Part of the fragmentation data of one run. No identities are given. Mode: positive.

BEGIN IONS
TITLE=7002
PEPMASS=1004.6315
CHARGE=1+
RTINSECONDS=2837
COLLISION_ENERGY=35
663.318 29
693.470 28
711.111 29
729.577 43
801.005 100
887.717 45
960.761 46
966.226 47
984.740 33
985.860 65
END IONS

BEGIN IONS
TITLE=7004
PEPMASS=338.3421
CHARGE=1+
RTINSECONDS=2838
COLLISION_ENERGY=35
149.144 7
177.190 5
212.206 7
226.243 7
240.157 7
254.219 7
303.277 72
304.306 18
321.241 100
322.282 22
END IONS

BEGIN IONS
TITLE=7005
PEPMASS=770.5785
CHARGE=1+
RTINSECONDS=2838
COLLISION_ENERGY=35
311.329 34
337.404 32
403.165 20
573.382 100
591.223 77
611.383 37
629.479 25
721.333 14
735.452 24
752.466 90
END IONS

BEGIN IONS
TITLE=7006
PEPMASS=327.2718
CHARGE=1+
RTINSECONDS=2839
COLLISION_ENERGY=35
129.140 5
143.066 2
155.100 3
199.132 2
213.178 6
227.108 5
291.218 4
309.282 100
END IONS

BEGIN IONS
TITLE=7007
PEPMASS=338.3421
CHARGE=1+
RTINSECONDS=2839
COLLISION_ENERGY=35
121.111 5
135.174 8
149.165 11
177.121 5
198.207 5
240.165 7
303.357 60
304.360 72
321.223 86
322.366 100
END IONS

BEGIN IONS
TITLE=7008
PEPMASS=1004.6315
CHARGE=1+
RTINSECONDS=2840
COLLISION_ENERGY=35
522.477 35
663.680 100
671.437 82
679.517 87
786.290 96
836.773 56
851.986 41
884.044 40
921.942 35
956.580 54
END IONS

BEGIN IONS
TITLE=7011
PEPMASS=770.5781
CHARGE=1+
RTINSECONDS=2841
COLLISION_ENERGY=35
311.313 27
337.297 41
351.180 21
573.436 100
591.390 59
611.216 35
629.372 37
685.591 16
734.377 15
752.244 97
END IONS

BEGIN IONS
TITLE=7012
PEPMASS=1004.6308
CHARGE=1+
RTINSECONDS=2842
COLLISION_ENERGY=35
439.248 100
659.654 77
663.936 47
698.933 81
712.759 55
845.591 59
901.764 48
919.559 55
944.717 86
986.119 75
END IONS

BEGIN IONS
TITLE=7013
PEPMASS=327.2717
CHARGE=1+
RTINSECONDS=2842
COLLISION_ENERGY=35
129.137 3
143.139 3
155.099 2
199.098 3
213.171 8
227.071 4
249.227 8
281.237 4
291.225 5
309.173 100
END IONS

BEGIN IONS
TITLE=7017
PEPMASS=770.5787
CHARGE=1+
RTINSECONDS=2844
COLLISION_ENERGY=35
287.282 10
311.374 40
337.267 38
573.444 67
591.390 100
611.370 23
629.119 18
658.678 9
720.643 10
752.053 48
END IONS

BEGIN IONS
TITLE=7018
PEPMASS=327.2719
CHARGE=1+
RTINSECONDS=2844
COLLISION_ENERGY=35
129.079 5
143.060 5
155.136 3
183.122 2
213.151 8
227.240 5
249.230 9
281.185 3
291.257 5
309.150 100
END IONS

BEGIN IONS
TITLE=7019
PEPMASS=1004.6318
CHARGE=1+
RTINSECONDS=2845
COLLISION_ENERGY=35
504.298 53
519.178 36
617.487 42
747.560 36
831.655 100
901.408 50
902.415 48
917.814 45
977.091 54
983.430 67
END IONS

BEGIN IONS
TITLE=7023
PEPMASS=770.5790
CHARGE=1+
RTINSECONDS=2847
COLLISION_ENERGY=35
311.350 16
337.275 31
467.405 13
573.358 100
591.076 20
591.677 28
611.234 30
685.603 24
735.341 14
752.338 51
END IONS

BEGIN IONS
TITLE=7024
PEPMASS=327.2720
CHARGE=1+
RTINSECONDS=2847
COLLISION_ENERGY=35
129.089 4
143.084 4
155.025 3
213.159 8
227.185 6
281.154 4
291.269 5
309.153 100
END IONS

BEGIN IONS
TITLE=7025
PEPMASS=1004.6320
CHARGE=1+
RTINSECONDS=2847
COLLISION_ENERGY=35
443.319 72
551.546 100
704.345 66
705.700 63
710.699 73
726.476 50
786.477 53
830.616 83
855.428 86
920.154 67
END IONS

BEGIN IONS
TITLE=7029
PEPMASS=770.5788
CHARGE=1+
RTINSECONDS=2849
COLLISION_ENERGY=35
311.273 20
337.131 31
573.586 100
591.402 64
611.341 7
629.346 17
679.493 7
726.379 5
751.719 15
752.528 30
END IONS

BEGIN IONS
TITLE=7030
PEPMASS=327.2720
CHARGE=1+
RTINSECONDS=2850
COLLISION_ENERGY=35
129.066 4
143.159 3
155.156 3
213.101 6
227.183 7
249.153 8
281.199 3
291.323 4
309.176 100
END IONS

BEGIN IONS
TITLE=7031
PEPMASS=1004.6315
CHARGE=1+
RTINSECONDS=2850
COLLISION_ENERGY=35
361.373 46
497.526 63
543.268 63
667.666 63
696.594 64
747.072 100
887.620 44
926.344 69
959.980 45
985.629 61
END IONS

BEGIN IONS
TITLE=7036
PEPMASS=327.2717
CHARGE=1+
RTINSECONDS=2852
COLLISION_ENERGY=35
129.123 5
143.058 4
155.167 2
169.129 3
199.118 4
213.108 7
227.133 6
249.180 8
291.223 4
309.159 100
END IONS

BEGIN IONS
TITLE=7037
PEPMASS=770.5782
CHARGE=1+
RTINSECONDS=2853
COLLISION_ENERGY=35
336.922 24
573.956 51
574.754 35
591.324 47
592.365 25
626.428 26
630.192 47
646.362 20
733.267 26
753.399 100
END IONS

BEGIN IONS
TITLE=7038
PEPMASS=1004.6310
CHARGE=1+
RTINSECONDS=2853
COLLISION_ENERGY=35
703.076 95
730.837 100
734.341 87
860.574 85
890.922 89
905.310 93
927.380 80
946.439 75
963.706 75
986.653 84
END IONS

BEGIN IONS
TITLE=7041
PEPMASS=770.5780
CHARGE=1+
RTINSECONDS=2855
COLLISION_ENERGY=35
311.243 15
337.289 44
573.390 100
591.223 79
685.574 8
692.683 8
721.384 12
726.582 8
735.169 14
752.433 36
END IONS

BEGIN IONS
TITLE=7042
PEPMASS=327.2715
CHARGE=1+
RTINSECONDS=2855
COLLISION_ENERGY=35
129.089 4
143.090 4
155.104 2
199.167 2
213.176 6
227.127 8
249.145 8
291.244 6
309.184 100
END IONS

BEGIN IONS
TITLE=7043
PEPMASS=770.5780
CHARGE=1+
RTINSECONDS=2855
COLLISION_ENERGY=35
479.266 25
507.507 49
511.404 64
525.412 24
574.526 26
592.871 30
685.659 53
687.424 26
735.181 29
753.629 100
END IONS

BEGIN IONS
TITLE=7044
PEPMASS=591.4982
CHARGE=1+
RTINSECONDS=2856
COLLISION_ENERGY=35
311.225 2
313.284 2
337.266 4
405.363 2
481.363 6
499.458 30
517.420 15
573.400 100
574.349 3
END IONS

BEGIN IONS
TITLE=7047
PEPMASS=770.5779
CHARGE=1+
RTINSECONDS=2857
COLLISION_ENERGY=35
311.332 27
337.336 34
573.334 88
591.388 100
611.246 8
625.160 9
706.473 10
735.757 10
752.338 25
753.298 30
END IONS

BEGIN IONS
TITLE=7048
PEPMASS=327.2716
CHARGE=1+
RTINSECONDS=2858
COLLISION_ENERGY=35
129.044 5
143.006 2
199.133 2
213.155 7
227.147 6
249.204 6
281.050 3
291.261 4
299.221 2
309.179 100
END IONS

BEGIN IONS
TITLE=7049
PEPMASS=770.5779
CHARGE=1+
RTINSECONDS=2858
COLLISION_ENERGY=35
497.557 48
547.402 28
574.547 100
591.226 40
592.186 55
630.198 38
655.413 29
685.681 34
711.223 57
753.656 70
END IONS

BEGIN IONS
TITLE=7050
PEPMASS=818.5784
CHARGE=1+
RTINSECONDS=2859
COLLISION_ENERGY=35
447.294 21
496.820 21
562.386 24
633.432 24
638.936 29
639.607 87
677.319 34
726.725 21
774.503 22
800.555 100
END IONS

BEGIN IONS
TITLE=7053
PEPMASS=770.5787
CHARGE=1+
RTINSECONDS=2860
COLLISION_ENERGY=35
311.245 19
337.413 22
431.361 10
491.127 11
573.470 100
591.484 66
703.424 11
716.687 11
727.538 9
752.468 7
END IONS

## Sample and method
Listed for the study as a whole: Physcomitrium patens, blank sample
Mass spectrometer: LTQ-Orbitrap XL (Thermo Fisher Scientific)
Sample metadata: strain: Gransden; tissue: gametophore; organism: Physcomitrium patens; treatment: 18O treatment
Project: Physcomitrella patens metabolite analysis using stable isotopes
